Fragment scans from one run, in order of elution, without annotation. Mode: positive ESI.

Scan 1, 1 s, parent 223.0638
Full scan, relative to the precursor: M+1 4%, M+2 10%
223.0635		100.0
207.8811		32.1
99.8668		29.0
179.1484		28.1
71.8754		23.2
75.0180		21.9
58.9586		20.4

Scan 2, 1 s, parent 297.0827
283.0297		100.0
281.0528		52.4
91.0583		50.5
137.6299		31.3
75.1263		29.2
119.3053		27.6
94.6427		27.6
97.6135		26.7
52.8110		24.6

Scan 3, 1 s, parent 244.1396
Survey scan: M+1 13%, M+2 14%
119.0192		100.0
161.0659		72.2
137.0296		66.6
179.0764		62.8
142.0351		58.3
160.0455		27.1
101.0092		10.5
184.0833		5.9
179.0526		3.8
208.1790		3.4
144.1593		3.3
85.0291		3.0
52.9047		2.7

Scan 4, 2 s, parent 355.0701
91.0581		100.0
285.0086		49.6
73.0474		24.6
235.9147		16.9
220.7916		16.7

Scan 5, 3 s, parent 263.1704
119.0192		100.0
161.0663		92.4
179.0763		89.8
137.0295		51.2
161.0409		25.2
104.9928		21.8
115.9317		16.8

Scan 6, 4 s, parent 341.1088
299.0619		100.0
153.1511		28.5
313.2104		27.5
120.6555		27.3
75.6150		24.1
81.4730		23.7
60.4324		21.4
67.2369		20.6

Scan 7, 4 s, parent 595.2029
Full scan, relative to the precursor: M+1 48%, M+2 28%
59.0613		100.0
384.8557		67.8
440.0371		65.1
262.3087		62.2
310.9785		60.7

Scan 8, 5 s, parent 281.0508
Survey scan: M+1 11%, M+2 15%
84.1436		100.0
120.0769		98.4
102.9778		95.1
65.9505		88.5
50.1884		88.0
70.7661		84.0
53.2706		83.4
56.5154		74.9

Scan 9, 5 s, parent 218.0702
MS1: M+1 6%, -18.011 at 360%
116.9863		100.0
98.9762		94.1
134.9966		84.7
90.9172		78.8
178.8931		67.7
163.1244		63.1
52.8973		57.1

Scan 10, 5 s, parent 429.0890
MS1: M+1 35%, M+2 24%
359.0277		100.0
148.6499		54.5
327.9180		54.0
125.3043		52.7
226.3232		51.9
121.7675		50.8
52.6309		49.8
55.1164		44.0
56.6746		43.8

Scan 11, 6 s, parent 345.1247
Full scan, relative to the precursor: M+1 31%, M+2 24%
261.0309		100.0
311.9760		35.3
341.0076		30.8
119.0993		28.9
161.1252		28.9
166.9161		27.8

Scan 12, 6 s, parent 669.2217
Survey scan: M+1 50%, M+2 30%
59.0614		100.0
442.3030		86.3
264.5569		76.4
71.6060		74.0
82.4186		73.2
70.3233		72.4
206.2999		71.7
56.5781		63.9
73.4108		60.5
54.4420		60.4
59.2310		54.9
55.2419		50.8

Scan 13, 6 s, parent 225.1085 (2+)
142.0350		100.0
119.0192		60.5
160.0455		49.9
137.0295		45.2
179.0764		34.4
161.0657		32.6
101.0089		7.5
227.0405		6.9
184.0819		4.0
124.0245		3.7
114.0914		2.2
211.0844		2.1
149.6824		2.0
63.7454		1.8

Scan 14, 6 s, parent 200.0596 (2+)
134.9966		100.0
116.9862		77.8
98.9759		73.0
176.9829		35.9
153.0066		24.6
153.9674		10.9
158.0124		9.0
114.9830		7.1
132.9930		7.0
158.9721		4.8
132.1241		4.6
135.0498		4.6
56.9655		4.5
99.3182		4.3

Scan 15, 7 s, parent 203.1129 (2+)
119.0192		100.0
137.0295		73.8
179.0760		23.5
161.0662		20.1
161.0411		7.7
179.0538		6.3
143.0357		5.5
101.0088		5.0
157.3658		4.5
201.5765		4.1
66.8535		3.8
140.3289		3.7
63.6810		3.2
65.1627		3.2

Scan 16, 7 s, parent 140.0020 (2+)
134.9965		100.0
116.9862		86.4
98.9758		56.1
153.0071		17.3
56.9657		16.0
70.0661		8.5
89.0026		5.0
60.3738		4.5
101.2866		4.4
67.4952		4.1
96.6961		4.0
66.2835		4.0
63.2961		3.8
97.8230		3.8

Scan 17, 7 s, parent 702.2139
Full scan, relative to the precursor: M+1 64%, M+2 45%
585.2450		100.0
91.0578		94.3
239.9110		92.2
456.0978		87.9
311.7548		86.2
526.2789		85.6
141.9059		83.8
69.0602		77.1

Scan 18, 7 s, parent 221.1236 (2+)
119.0196		100.0
108.7531		48.9
51.4567		47.1
203.5841		47.0
83.2700		46.5
53.8821		45.0
163.1144		42.9
243.9193		42.1
78.0840		40.6
77.8974		40.1
56.7684		39.0

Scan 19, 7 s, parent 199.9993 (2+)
134.9966		100.0
116.9861		91.6
98.9759		76.0
153.0071		42.3
176.9831		35.8
153.9670		17.9
114.9834		14.6
135.0500		8.7
132.9933		8.3
158.9719		6.8
115.8591		5.4
103.8136		5.3
56.9657		5.1
55.1428		5.0

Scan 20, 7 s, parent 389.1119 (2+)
162.7487		100.0
371.7196		93.7
158.7055		87.6
367.5129		86.5
85.9891		85.5
110.8029		82.0
88.1589		79.6
73.4037		79.3
68.4097		77.7

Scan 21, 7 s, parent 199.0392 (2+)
175.9854		100.0
134.9962		45.8
116.9722		45.6
98.9760		27.1
81.9090		23.7
169.5632		23.1
155.7734		22.8
84.5525		21.8
119.5445		21.6
203.4547		21.5
66.4752		20.0
50.9963		18.4

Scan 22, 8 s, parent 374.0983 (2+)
151.3920		100.0
67.6199		99.2
73.8710		98.8
81.7776		91.0
126.1170		88.6
105.7648		88.0
50.0144		87.7
57.1424		86.8
214.5728		84.5
97.3577		84.0
110.2671		79.8

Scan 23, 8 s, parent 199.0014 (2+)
175.9854		100.0
134.9964		60.9
116.9861		52.9
98.9758		52.2
116.9720		38.1
167.5741		20.2
116.1605		19.9
76.3565		19.7
70.1643		19.0
82.7289		18.6

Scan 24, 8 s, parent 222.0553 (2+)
134.9966		100.0
116.9861		95.6
158.0126		55.3
98.9758		45.9
153.0072		26.9
176.0229		20.2
187.4408		10.9
130.0643		10.9
151.7657		10.0
118.4460		9.3
231.4155		8.9
138.1957		8.7

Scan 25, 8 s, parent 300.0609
247.2471		100.0
135.3543		83.3
55.8670		81.2

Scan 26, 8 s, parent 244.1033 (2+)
119.0191		100.0
161.0658		95.9
179.0763		84.3
142.0350		66.2
137.0295		62.5
160.0455		29.3
101.0091		11.5
161.0425		5.1
184.0810		4.6
211.5141		3.2
96.9628		3.0
167.5184		3.0
263.8059		2.9
83.6427		2.9

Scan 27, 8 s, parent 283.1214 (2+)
225.0434		100.0
223.0635		57.7
236.9940		15.7
141.9702		15.6
210.3440		14.9
119.2982		14.9
62.4818		14.8
154.4647		14.6
71.3662		12.3

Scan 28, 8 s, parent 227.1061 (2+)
144.0320		100.0
162.0421		73.9
163.0638		51.5
121.0168		48.8
139.0274		48.4
181.0739		28.3
94.0678		18.5
155.0272		17.7
114.8087		16.3
92.1610		13.8
88.5544		13.2
69.9191		12.8
59.8146		11.5

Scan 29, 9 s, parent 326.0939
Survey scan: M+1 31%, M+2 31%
261.0293		100.0
133.4564		25.7
90.3361		20.1
112.8947		18.1
66.8217		18.0
65.1434		17.3
94.3640		16.9
107.8393		16.8
54.5176		15.2

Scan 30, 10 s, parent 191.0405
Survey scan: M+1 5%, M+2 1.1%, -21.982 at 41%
191.0403		100.0
173.0298		15.7
62.9826		3.0

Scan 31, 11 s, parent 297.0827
80.9485		100.0
181.0084		88.8
283.0308		63.3
62.9827		37.8
96.9225		34.1
281.0518		33.5
82.9457		30.6
162.9977		26.4
132.9872		25.1
238.9702		20.8
120.1293		20.2

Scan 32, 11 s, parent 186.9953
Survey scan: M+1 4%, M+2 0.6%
104.9927		100.0

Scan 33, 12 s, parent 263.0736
98.9194		100.0
62.9826		82.7
203.0523		50.7
263.0735		40.1
82.9455		26.9
80.9485		16.6
104.9927		10.4
120.9665		6.7
181.0091		4.9
144.9848		4.9
161.0412		4.5
260.0681		3.6
96.9224		3.4
132.0632		3.4

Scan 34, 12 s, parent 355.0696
62.9826		100.0
191.0401		90.5
178.8988		53.2
80.9486		37.1
180.8956		36.4
96.9223		22.2
91.0580		17.3
181.0082		16.0
285.0075		12.6
98.9194		10.1
120.9406		10.0
231.0335		7.1
256.8204		5.9

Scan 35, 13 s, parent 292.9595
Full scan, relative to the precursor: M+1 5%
128.9536		100.0
62.9825		2.2

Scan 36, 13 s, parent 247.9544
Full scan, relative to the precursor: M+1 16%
82.9456		100.0
104.9928		33.6
105.9961		27.2
130.9459		3.0

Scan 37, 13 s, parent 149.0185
62.9826		100.0
149.0191		13.2
54.9558		2.3

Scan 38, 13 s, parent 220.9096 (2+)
80.9485		100.0
104.9927		8.3
138.9065		1.7

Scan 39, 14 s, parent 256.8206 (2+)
80.9485		100.0
82.9456		32.9
140.9035		5.8
138.9065		5.6
198.8617		1.4
174.9957		1.1
62.9826		1.1
156.9854		1.0

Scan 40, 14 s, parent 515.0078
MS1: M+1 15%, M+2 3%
186.9954		100.0
104.9927		85.1
128.9537		45.0
268.9983		41.8
80.9485		8.3
82.9456		3.7
292.9611		3.0
198.8627		2.7
256.8194		2.0
220.9102		1.9
268.9193		1.7
393.6765		1.5
486.4488		1.5
178.2300		1.5

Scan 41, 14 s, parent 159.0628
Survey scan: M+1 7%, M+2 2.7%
159.0628		100.0
117.8979		9.4
100.0766		7.8
98.9757		7.6

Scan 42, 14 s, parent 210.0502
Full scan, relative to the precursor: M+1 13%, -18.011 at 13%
210.0503		100.0
168.0574		9.9
185.0618		9.6
75.9506		8.8
154.0592		8.8

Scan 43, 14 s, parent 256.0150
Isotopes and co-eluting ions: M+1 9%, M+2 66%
256.0149		100.0
210.9826		0.7

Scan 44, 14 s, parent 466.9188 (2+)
104.9927		100.0
80.9485		89.4
244.9539		60.4
128.9536		38.2
186.9955		38.1
162.9510		11.3
268.9974		7.4
220.9097		5.6
360.2913		1.6
268.9151		1.5
62.9826		1.4
252.4441		1.4
166.4811		1.4
116.8416		1.3

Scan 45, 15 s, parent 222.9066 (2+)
80.9485		100.0
82.9456		98.7
104.9927		22.9
225.0427		8.7
164.9205		3.2
140.9033		2.8

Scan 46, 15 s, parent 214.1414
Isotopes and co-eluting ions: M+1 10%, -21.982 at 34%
214.1413		100.0
207.1035		0.8
128.0806		0.8

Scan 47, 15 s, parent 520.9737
135.0027		100.0
128.9536		70.6
104.9931		18.3
62.9827		18.1
98.9195		17.3
96.9224		16.0
274.9638		15.3
495.8582		15.3
461.0471		14.7
144.9272		12.9
446.1417		12.2

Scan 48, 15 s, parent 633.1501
128.9536		100.0
246.9513		75.7
244.9540		61.1
186.9953		60.0
104.9926		57.6
80.9486		35.8
268.9976		35.0
82.9455		34.9
633.1476		30.2
292.9603		14.6
222.9065		11.9
96.9223		9.7
169.0328		9.2
473.1954		8.4

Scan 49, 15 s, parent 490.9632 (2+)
104.9927		100.0
80.9485		77.6
186.9953		72.4
128.9536		42.8
244.9538		39.9
268.9986		21.2
82.9456		10.6
198.8624		8.2
162.9513		7.8
256.8204		6.9
138.9064		5.6
196.8651		5.4
140.9037		4.0
254.8238		3.3

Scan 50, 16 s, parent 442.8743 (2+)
80.9485		100.0
104.9927		59.8
244.9538		31.2
220.9093		20.0
128.9536		19.2
186.9952		17.0
162.9510		8.2
452.4324		1.8
191.5176		1.7
308.5239		1.6
196.8645		1.6
75.3442		1.6
62.9823		1.6
284.1489		1.6

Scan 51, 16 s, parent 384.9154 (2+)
80.9485		100.0
104.9927		99.0
186.9954		20.8
128.9536		16.8
244.9541		11.6
162.9510		9.5
168.3503		1.6
104.6158		1.6
241.5127		1.5
91.9048		1.5
219.9571		1.4
207.3915		1.4
128.0737		1.3
62.9826		1.3

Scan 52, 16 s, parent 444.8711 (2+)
80.9485		100.0
104.9927		89.8
82.9456		50.3
244.9539		40.2
128.9535		30.6
186.9954		25.6
222.9063		19.2
246.9512		17.6
162.9507		8.9
96.9221		8.8
220.9096		6.8
359.0263		5.9
164.9482		5.5
91.0578		5.3

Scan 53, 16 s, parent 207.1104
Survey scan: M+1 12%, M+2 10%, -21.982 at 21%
207.1102		100.0
62.9827		16.5
148.9353		12.6
80.9488		7.7
149.0185		6.7

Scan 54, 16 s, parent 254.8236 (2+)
80.9485		100.0
138.9064		9.1
196.8651		1.4

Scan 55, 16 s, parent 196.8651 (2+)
80.9485		100.0
138.9060		1.1

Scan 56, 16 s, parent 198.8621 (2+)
80.9485		100.0
82.9456		50.4

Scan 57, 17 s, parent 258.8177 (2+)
80.9485		100.0
82.9456		94.0
140.9035		10.5
154.9692		3.7
138.9061		2.9
142.9005		2.3
198.8626		1.7
200.8592		1.2

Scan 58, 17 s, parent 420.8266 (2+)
80.9485		100.0
104.9927		36.4
82.9456		33.1
222.9063		16.6
220.9095		14.6
128.9538		9.8
244.9531		8.8
198.8627		6.1
186.9956		5.0
162.9503		4.3
140.9036		3.9
138.9068		3.4
246.9502		2.8
196.8644		2.1

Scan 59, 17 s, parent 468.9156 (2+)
104.9928		100.0
80.9485		51.9
82.9456		49.1
186.9953		40.0
246.9511		32.0
128.9535		27.5
244.9542		27.3
222.9067		7.6
96.9220		7.3
268.9982		6.6
62.9825		4.6
164.9482		4.6
178.8994		4.2
162.9507		4.1

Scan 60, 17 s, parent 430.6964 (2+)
80.9485		100.0
196.8651		17.5
82.9455		16.1
138.9065		13.3
198.8619		10.7
256.8201		8.7
140.9036		5.4
254.8230		5.0
135.0032		1.7
62.9824		1.2
149.0189		1.1

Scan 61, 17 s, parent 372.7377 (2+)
80.9485		100.0
138.9064		22.1
82.9456		20.3
196.8652		15.6
198.8621		15.6
140.9035		10.6
256.8210		3.8
91.0579		3.5
254.8234		2.1
287.0071		1.4
223.8161		1.2
151.5676		1.2
97.4771		1.0

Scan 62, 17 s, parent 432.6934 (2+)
104.9927		100.0
80.9485		96.7
186.9953		58.3
82.9456		42.9
198.8621		21.9
128.9536		15.4
140.9037		9.7
196.8648		9.7
256.8197		8.9
138.9064		8.4
268.9978		5.3
200.8592		5.3
258.8180		3.7
142.9014		1.5

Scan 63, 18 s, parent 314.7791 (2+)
80.9485		100.0
82.9456		25.7
138.9066		7.0
198.8620		5.5
140.9035		4.1
196.8653		2.9
62.9825		1.9
174.9964		1.3
131.8005		1.1

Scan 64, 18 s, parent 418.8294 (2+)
80.9485		100.0
104.9927		27.9
220.9094		23.2
244.9540		8.8
128.9535		7.3
196.8649		6.0
138.9067		5.9
186.9949		4.4
162.9512		4.4
254.8224		1.5
135.0031		1.4
187.2449		1.3
245.2778		1.3
146.8702		1.3

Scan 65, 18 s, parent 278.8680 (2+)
80.9485		100.0
104.9927		10.1
138.9066		3.3
220.9098		1.9
62.9825		1.0

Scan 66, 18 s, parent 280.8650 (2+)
80.9485		100.0
82.9455		47.4
104.9927		16.1
140.9038		3.3
138.9065		2.1
164.9211		1.7
222.9073		1.6
212.9727		1.3

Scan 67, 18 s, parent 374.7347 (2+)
80.9485		100.0
82.9455		54.3
128.9535		23.6
140.9034		21.0
198.8623		17.9
138.9063		15.2
196.8650		6.4
200.8589		5.1
256.8217		4.8
113.1578		2.1
142.9003		2.1
91.0835		2.0
239.3291		1.9
76.1373		1.8

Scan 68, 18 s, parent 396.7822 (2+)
80.9485		100.0
82.9456		25.5
220.9097		13.2
104.9929		11.7
198.8616		10.5
138.9064		10.3
222.9065		8.9
140.9033		8.8
196.8648		6.5
256.8200		2.6
162.9501		2.1
62.9826		1.7
250.8411		1.6
228.0953		1.5

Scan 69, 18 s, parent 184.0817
125.0211		100.0
119.0190		29.3
137.0294		23.4
142.0351		14.6
82.9455		11.0
160.0455		6.8
143.0303		4.7
107.1045		4.3
161.0675		3.8
100.9442		3.5
51.0411		3.3

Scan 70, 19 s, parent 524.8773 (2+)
80.9485		100.0
104.9927		98.0
244.9537		82.9
128.9535		54.0
186.9953		37.9
220.9093		20.5
162.9510		12.6
268.9975		5.2
258.6871		3.5
385.9584		3.1
62.9825		3.0
120.1602		2.9
300.1001		2.8
73.2421		2.8

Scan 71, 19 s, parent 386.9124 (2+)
104.9927		100.0
80.9485		52.5
82.9456		47.9
128.9536		30.0
186.9951		21.7
162.9509		7.2
244.9539		6.5
246.9504		5.1
164.9472		3.4
62.9825		2.8
96.9218		2.5
222.9059		2.4
293.2443		1.8
396.7890		1.8

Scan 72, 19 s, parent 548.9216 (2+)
104.9927		100.0
80.9485		99.1
244.9539		91.2
186.9951		78.4
128.9536		61.2
268.9985		25.6
162.9510		14.2
82.9456		7.9
220.9099		6.7
196.8656		6.5
198.8622		5.5
268.9147		5.2
256.8213		4.2
254.8232		3.3

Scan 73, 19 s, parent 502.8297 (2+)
80.9485		100.0
104.9927		74.7
128.9535		61.4
244.9538		35.0
82.9456		26.2
186.9954		23.5
220.9104		21.0
222.9070		17.3
246.9511		11.1
162.9509		8.4
198.8635		5.7
164.9475		4.3
171.1415		3.7
253.0743		3.7

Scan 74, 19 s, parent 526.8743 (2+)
104.9927		100.0
128.9535		85.6
80.9485		68.2
186.9953		46.0
244.9539		45.7
82.9455		32.8
246.9504		26.2
222.9064		11.5
162.9512		11.2
164.9479		5.3
268.9984		5.1
284.9450		3.3
139.5849		3.2
147.3085		3.2

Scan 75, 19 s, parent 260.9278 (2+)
96.9223		100.0
62.9826		35.9
82.9455		14.7
80.9485		10.7
120.9664		3.8
140.9030		1.1

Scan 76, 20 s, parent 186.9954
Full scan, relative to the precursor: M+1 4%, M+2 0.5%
104.9927		100.0

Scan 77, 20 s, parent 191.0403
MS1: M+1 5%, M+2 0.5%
191.0402		100.0
173.0297		14.8
62.9826		2.5

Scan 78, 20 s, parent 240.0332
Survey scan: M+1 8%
158.0300		100.0
80.9485		22.6
82.9458		11.5
179.1776		2.7
199.9969		2.4
189.2184		2.4

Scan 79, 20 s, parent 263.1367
98.9194		100.0
62.9826		46.3
203.0524		16.2
80.9484		8.5
263.1365		7.5
104.9929		5.4
82.9456		5.2
120.9665		3.0
96.9222		2.8
162.1449		2.0
144.9276		2.0
170.0851		1.9
88.0709		1.5
70.9085		1.4

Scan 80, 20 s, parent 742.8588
104.9928		100.0
128.9535		80.0
244.9536		66.3
135.0026		61.2
80.9483		40.8
186.9953		36.4
527.3527		32.0
306.3546		30.2
504.0092		30.2
660.9181		28.9
69.0669		23.1

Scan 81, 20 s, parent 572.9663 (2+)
104.9927		100.0
186.9953		94.8
128.9536		76.4
244.9537		56.2
268.9984		51.5
80.9485		42.2
292.9595		10.4
268.9152		5.3
162.9510		4.5
244.9286		3.1
350.8361		2.2
292.8756		1.9
254.3395		1.8
70.3486		1.7

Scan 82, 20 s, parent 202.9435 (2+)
62.9826		100.0
80.9485		5.1
104.9931		2.0
120.9663		1.9
120.9403		1.8
119.0192		1.1
162.0502		1.0

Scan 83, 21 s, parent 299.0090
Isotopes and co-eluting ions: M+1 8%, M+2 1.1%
135.0029		100.0
104.9928		3.6
62.9826		2.9

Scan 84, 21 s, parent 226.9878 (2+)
62.9826		100.0
144.9848		8.4
128.9536		3.1
104.9928		2.8

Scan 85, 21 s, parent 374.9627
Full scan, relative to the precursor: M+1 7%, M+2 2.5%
128.9536		100.0
80.9486		3.7
158.0306		3.6
82.9455		1.7

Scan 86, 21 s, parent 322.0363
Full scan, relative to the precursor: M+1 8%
158.0301		100.0
240.0316		4.3
128.9535		2.3
80.9484		1.9
314.1566		1.8
118.0366		1.6
62.9823		1.6
240.2369		1.5

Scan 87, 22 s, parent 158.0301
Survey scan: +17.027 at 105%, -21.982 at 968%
158.0299		100.0
104.0159		20.2
77.9053		19.8
99.8715		17.2

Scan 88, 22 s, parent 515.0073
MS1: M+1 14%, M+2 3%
186.9952		100.0
104.9927		92.6
268.9982		42.3
128.9536		27.9
292.9598		2.7

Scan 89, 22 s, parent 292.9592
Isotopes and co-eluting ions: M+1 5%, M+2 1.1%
128.9535		100.0

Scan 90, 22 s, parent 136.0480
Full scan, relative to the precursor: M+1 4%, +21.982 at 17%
136.0481		100.0
88.0177		1.7

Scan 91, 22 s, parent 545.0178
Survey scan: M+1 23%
135.0030		100.0
128.9537		60.9
299.0094		18.8
104.9927		16.5
292.9603		8.2
235.1567		6.4
194.1983		6.1
513.4745		5.9
371.7810		5.5
62.9826		5.5

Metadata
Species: Homo sapiens
MS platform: Thermo Scientific Q Exactive Orbitrap
Study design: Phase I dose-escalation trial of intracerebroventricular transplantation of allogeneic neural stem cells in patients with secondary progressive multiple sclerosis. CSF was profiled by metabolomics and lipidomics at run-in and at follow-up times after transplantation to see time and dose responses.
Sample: material: cerebrospinal fluid; time: run-in end (before transplantation); treatment: intracerebroventricular transplantation of allogeneic neural stem cells; clinical group: secondary progressive multiple sclerosis; method: lipidomics positive mode
Project: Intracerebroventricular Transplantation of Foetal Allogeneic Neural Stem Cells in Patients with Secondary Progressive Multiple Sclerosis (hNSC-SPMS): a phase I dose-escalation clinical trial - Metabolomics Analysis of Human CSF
